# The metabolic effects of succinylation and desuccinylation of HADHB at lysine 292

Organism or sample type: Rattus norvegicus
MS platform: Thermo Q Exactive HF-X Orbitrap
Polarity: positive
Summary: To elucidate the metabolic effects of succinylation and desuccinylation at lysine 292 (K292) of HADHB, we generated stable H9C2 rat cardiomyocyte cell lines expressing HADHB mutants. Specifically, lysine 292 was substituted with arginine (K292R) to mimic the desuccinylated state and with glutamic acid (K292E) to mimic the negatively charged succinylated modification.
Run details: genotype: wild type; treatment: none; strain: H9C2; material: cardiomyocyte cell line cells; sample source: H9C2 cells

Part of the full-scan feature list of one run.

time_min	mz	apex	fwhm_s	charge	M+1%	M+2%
1.05	109.1015	5.4e6	9	-	-	-
1.05	102.0917	4.8e6	10	-	-	-
1.05	139.1118	4.5e6	9	-	-	-
1.05	205.1431	4.1e6	9	-	-	-
1.05	108.0811	4.1e6	10	-	-	-
1.05	100.0760	3.9e6	9	-	-	-
1.05	97.0653	3.7e6	9	-	-	-
1.05	519.1372	3.2e6	8	1	44	31
1.05	446.1199	2.5e6	8	-	-	-
1.05	146.1174	2.4e6	15	-	-	-
1.05	129.1277	2.1e6	8	-	-	-
1.05	155.1069	2.1e6	8	-	-	-
1.05	146.0925	1.8e6	3	-	-	-
1.05	85.0653	1.6e6	8	-	-	-
1.05	219.1743	1.2e6	8	-	-	-
1.05	215.1638	1.0e6	6	-	-	-
1.05	125.0600	9.9e5	6	-	-	-
1.05	157.0856	9.6e5	5	-	-	-
1.05	207.1739	9.4e5	5	-	-	-
1.05	136.1123	9.3e5	6	-	-	-
1.05	297.0826	9.3e5	5	-	-	-
1.05	83.0862	9.2e5	5	-	-	-
1.05	137.0961	9.0e5	5	-	-	-
1.05	135.0441	8.6e5	5	-	-	-
1.05	202.9034	8.1e5	5	-	-	-
1.07	111.0806	3.2e6	8	-	-	-
1.07	134.9815	2.5e6	7	-	-	-
1.07	127.0756	2.5e6	8	-	-	-
1.07	169.1223	2.1e6	8	-	-	-
1.07	143.0338	1.9e6	8	-	-	-
1.07	116.1074	1.4e6	6	-	-	-
1.07	161.0806	1.3e6	7	-	-	-
1.07	447.1179	1.3e6	7	-	-	-
1.07	126.0917	1.2e6	8	-	-	-
1.07	356.0710	1.1e6	6	-	-	-
1.07	429.0886	1.1e6	6	-	-	-
1.07	173.1171	1.0e6	5	-	-	-
1.07	276.8361	9.9e5	7	-	-	-
1.07	185.1538	9.8e5	6	-	-	-
1.07	117.0547	9.6e5	5	-	-	-
